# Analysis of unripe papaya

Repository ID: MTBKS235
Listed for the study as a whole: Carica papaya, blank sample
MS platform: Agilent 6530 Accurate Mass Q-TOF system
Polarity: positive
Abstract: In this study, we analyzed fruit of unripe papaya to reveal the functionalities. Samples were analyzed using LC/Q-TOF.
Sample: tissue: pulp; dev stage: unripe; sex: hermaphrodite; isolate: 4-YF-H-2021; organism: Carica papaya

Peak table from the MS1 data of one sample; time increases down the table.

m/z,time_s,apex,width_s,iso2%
346.093,120,1.8e3,2,-
254.114,120,1.8e3,2,-
150.060,120,1.7e3,7,-
203.146,120,1.4e3,3,-
174.067,120,1.3e3,3,-
251.114,120,1.3e3,2,-
533.653,120,3.0e3,6,-
697.725,120,2.9e3,4,-
276.116,120,1.8e3,3,-
191.087,120,1.8e3,3,-
664.109,120,1.5e3,1,-
254.066,120,3.0e3,2,-
262.099,120,3.0e3,9,-
353.151,120,2.9e3,5,-
220.028,120,2.8e3,6,-
182.080,120,2.8e3,5,-
541.637,120,2.6e3,1,-
652.227,120,2.4e3,3,-
777.243,120,2.2e3,1,-
526.664,120,2.2e3,5,-
713.197,120,2.0e3,5,-
687.210,120,2.0e3,1,-
622.167,120,2.0e3,5,-
188.089,120,1.8e3,5,-
423.091,120,1.7e3,2,-
685.252,120,1.4e3,1,-
703.186,120,1.3e3,1,-
544.131,120,3.0e3,2,-
225.014,120,2.7e3,7,-
606.691,120,2.3e3,4,-
435.135,121,2.0e3,4,-
867.274,121,1.8e3,4,-
276.123,121,1.6e3,1,-
368.161,121,1.2e3,4,-
221.025,121,3.2e3,7,-
222.097,121,1.6e3,1,-
243.026,121,1.3e3,6,-
366.115,121,1.3e3,2,-
223.061,121,3.8e3,3,-
344.127,121,3.3e3,6,-
272.088,121,2.8e3,3,-
189.087,121,2.7e3,5,-
254.069,121,2.5e3,4,-
505.182,121,2.2e3,4,-
487.165,121,2.1e3,4,-
362.594,121,2.0e3,2,-
777.747,121,1.9e3,4,-
443.125,121,1.7e3,4,-
486.183,121,1.6e3,1,-
793.228,121,1.3e3,2,-
98.985,121,1.9e3,5,-
57.034,121,1.7e3,8,-
243.089,121,1.6e3,3,-
151.042,121,1.3e3,5,-
70.035,121,1.2e3,9,-
205.103,122,3.8e3,4,-
606.187,122,3.6e3,1,-
327.118,122,3.5e3,6,-
55.018,122,3.0e3,7,-
712.697,122,2.7e3,2,-
81.034,122,2.0e3,7,-
224.108,122,2.0e3,2,-
613.181,122,1.3e3,3,-
164.065,122,3.3e3,5,-
458.176,122,2.7e3,2,-
187.099,122,1.9e3,3,-
169.060,122,1.3e3,5,-
161.090,122,3.4e3,4,-
140.060,122,3.2e3,3,-
308.110,122,2.5e3,4,-
625.115,122,1.8e3,6,-
439.155,123,3.3e3,9,-
178.062,123,2.0e3,6,-
245.053,123,1.2e3,4,-
118.080,123,1.8e3,4,-
837.128,123,3.4e3,7,-
147.025,123,2.8e3,3,-
821.149,123,2.5e3,3,-
324.135,123,2.2e3,5,-
363.611,123,1.9e3,3,-
486.178,123,1.5e3,3,-
607.203,123,1.4e3,2,-
458.184,123,2.7e3,2,-
203.097,123,2.2e3,2,-
821.157,123,2.1e3,5,-
806.180,124,3.4e3,7,-
182.088,124,2.2e3,2,-
708.215,124,1.3e3,4,-
470.157,124,1.7e3,9,-
263.070,124,2.1e3,2,-
349.069,124,1.9e3,2,-
322.126,124,1.5e3,5,-
410.051,124,1.5e3,9,-
838.131,124,1.3e3,3,-
295.008,124,1.2e3,2,-
261.106,124,3.6e3,3,-
371.101,124,3.1e3,4,-
428.089,124,2.2e3,4,-
344.125,124,2.1e3,2,-
289.556,124,1.8e3,10,-
707.202,125,3.1e3,5,36
257.149,125,1.5e3,3,-
414.045,125,3.6e3,6,-
275.994,125,1.6e3,3,-
349.074,125,1.5e3,2,-
350.208,125,1.2e3,4,-
158.081,125,2.8e3,11,-
290.577,125,2.7e3,9,-
321.152,125,2.1e3,5,-
577.101,125,1.8e3,5,-
283.586,125,1.7e3,5,-
71.068,125,1.6e3,5,-
364.118,125,1.6e3,3,-
397.041,125,1.5e3,5,-
513.119,125,1.5e3,1,-
155.019,125,3.6e3,10,-
184.066,125,3.0e3,3,-
115.086,125,2.3e3,1,-
254.120,125,2.3e3,5,-
199.058,125,1.8e3,1,-
187.101,125,1.3e3,3,-
211.073,126,2.7e3,12,-
379.094,126,2.3e3,4,-
157.096,126,2.2e3,6,-
199.022,126,2.2e3,1,-
462.075,126,1.9e3,5,-
484.176,126,1.7e3,4,-
324.015,126,1.7e3,5,-
492.186,126,1.3e3,7,-
425.172,126,3.7e3,4,-
495.015,126,2.9e3,7,-
186.968,126,1.7e3,5,-
292.106,126,3.7e3,2,-
539.189,126,1.4e3,4,-
351.116,126,1.3e3,2,-
162.109,126,3.8e3,4,-
385.093,126,3.6e3,8,-
298.134,126,2.6e3,5,-
340.163,126,2.1e3,8,-
208.036,126,1.8e3,4,-
270.100,126,1.4e3,3,-
298.063,127,3.7e3,9,-
263.065,127,3.1e3,3,-
410.166,127,2.8e3,3,-
411.089,127,1.8e3,6,-
355.100,127,1.5e3,1,-
377.137,127,1.5e3,4,-
599.274,127,1.4e3,4,-
185.035,127,1.4e3,2,-
649.263,127,1.4e3,4,-
513.025,127,2.2e3,4,-
363.113,127,2.0e3,3,-
295.009,127,1.5e3,2,-
457.148,127,1.2e3,1,-
234.990,127,2.5e3,6,-
216.978,127,1.8e3,2,-
182.094,127,1.3e3,4,-
479.043,127,1.2e3,4,-
330.136,127,2.9e3,6,-
280.994,127,2.7e3,5,-
209.127,127,2.2e3,6,-
264.083,127,1.7e3,2,-
482.136,127,1.7e3,4,-
167.018,127,1.5e3,4,-
299.061,127,1.4e3,3,-
275.999,127,1.3e3,3,-
183.551,128,3.2e3,8,-
73.029,128,2.4e3,16,-
249.109,128,2.4e3,3,-
482.077,128,2.3e3,5,-
375.112,128,2.0e3,6,-
304.083,128,1.4e3,2,-
191.040,128,3.4e3,7,-
213.066,128,2.2e3,1,-
247.089,128,1.9e3,3,-
411.157,128,1.5e3,4,-
425.168,128,3.3e3,3,-
410.162,128,3.5e3,6,-
256.082,128,3.5e3,6,-
273.582,128,3.3e3,3,-
293.306,128,2.8e3,1,-
483.072,128,2.1e3,5,-
207.052,128,2.0e3,2,-
257.143,128,1.3e3,3,-
490.169,128,1.2e3,2,-
199.024,129,1.9e3,4,-
445.076,129,1.8e3,2,-
189.121,129,1.4e3,2,-
298.138,129,2.8e3,5,-
513.031,129,2.4e3,2,25
342.131,129,1.6e3,3,-
495.021,129,1.5e3,3,-
398.990,129,1.4e3,4,-
240.073,129,1.3e3,3,-
506.172,129,1.3e3,5,-
114.054,129,2.5e3,17,-
421.143,129,2.4e3,9,-
413.106,129,1.5e3,2,-
142.087,129,1.3e3,6,-
340.157,129,1.3e3,3,-
